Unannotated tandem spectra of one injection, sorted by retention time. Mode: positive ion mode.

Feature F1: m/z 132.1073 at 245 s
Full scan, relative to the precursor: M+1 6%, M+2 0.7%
41.041 : 283,
43.055 : 589,
44.051 : 1000,
86.099 : 267

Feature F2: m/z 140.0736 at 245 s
54.986 : 679,
56.966 : 100,
71.953 : 402,
86.099 : 130,
98.977 : 1000

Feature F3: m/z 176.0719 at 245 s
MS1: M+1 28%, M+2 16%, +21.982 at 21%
44.053 : 149,
54.987 : 596,
56.966 : 149,
59.058 : 149,
60.055 : 149,
71.075 : 149,
71.952 : 298,
73.031 : 149,
89.119 : 298,
97.855 : 149,
98.980 : 943,
102.096 : 149,
118.087 : 1000,
119.061 : 149

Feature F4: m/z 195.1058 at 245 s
43.933 : 214,
46.063 : 250,
65.988 : 250,
67.006 : 250,
68.096 : 250,
80.051 : 250,
82.016 : 750,
86.099 : 250,
94.997 : 250,
112.959 : 250,
123.012 : 1000,
124.065 : 250,
136.029 : 250,
138.109 : 250

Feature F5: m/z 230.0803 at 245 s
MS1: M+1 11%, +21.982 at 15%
54.987 : 58,
56.965 : 149,
71.953 : 45,
98.977 : 1000,
124.046 : 47,
153.025 : 82

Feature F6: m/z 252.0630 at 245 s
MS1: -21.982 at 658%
56.966 : 1000,
67.985 : 77,
72.959 : 128,
83.978 : 228,
98.976 : 194,
108.015 : 372,
122.034 : 193,
124.046 : 737,
128.991 : 102,
140.041 : 534,
142.061 : 102,
152.045 : 168,
170.054 : 843,
188.066 : 242

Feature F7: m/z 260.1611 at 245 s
85.029 : 380,
98.977 : 1000

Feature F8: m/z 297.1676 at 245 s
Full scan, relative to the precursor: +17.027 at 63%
43.021 : 250,
69.037 : 250,
72.891 : 250,
85.034 : 250,
86.103 : 250,
95.094 : 500,
98.979 : 1000,
103.039 : 250,
120.087 : 500,
123.054 : 750,
149.027 : 500,
174.051 : 500,
196.954 : 500,
214.962 : 1000

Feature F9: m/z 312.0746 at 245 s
56.967 : 90,
72.963 : 68,
83.977 : 45,
98.980 : 113,
124.046 : 90,
125.031 : 45,
140.043 : 113,
142.061 : 45,
153.027 : 45,
170.054 : 1000,
188.068 : 90,
198.982 : 266,
230.079 : 68,
312.072 : 68

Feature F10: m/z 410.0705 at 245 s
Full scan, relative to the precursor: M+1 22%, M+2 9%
74.933 : 51,
86.100 : 51,
127.100 : 209,
132.108 : 76,
149.027 : 76,
152.058 : 51,
174.043 : 273,
204.046 : 126,
214.964 : 285,
238.010 : 76,
252.055 : 126,
328.054 : 1000,
346.070 : 76,
369.127 : 76

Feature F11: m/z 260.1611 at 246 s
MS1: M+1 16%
85.030 : 274,
98.976 : 1000

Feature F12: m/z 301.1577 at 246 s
56.970 : 60,
72.963 : 79,
86.099 : 151,
98.979 : 232,
108.011 : 60,
124.046 : 144,
140.046 : 60,
152.045 : 79,
153.027 : 219,
170.054 : 1000,
188.066 : 149,
283.143 : 60,
301.154 : 99

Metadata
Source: Homo sapiens
Acquired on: ABI Sciex 6600 TripleTOF
Material: breast cancer cells
Strain: MCF-7
Genotype: YEATS5 knockdown
This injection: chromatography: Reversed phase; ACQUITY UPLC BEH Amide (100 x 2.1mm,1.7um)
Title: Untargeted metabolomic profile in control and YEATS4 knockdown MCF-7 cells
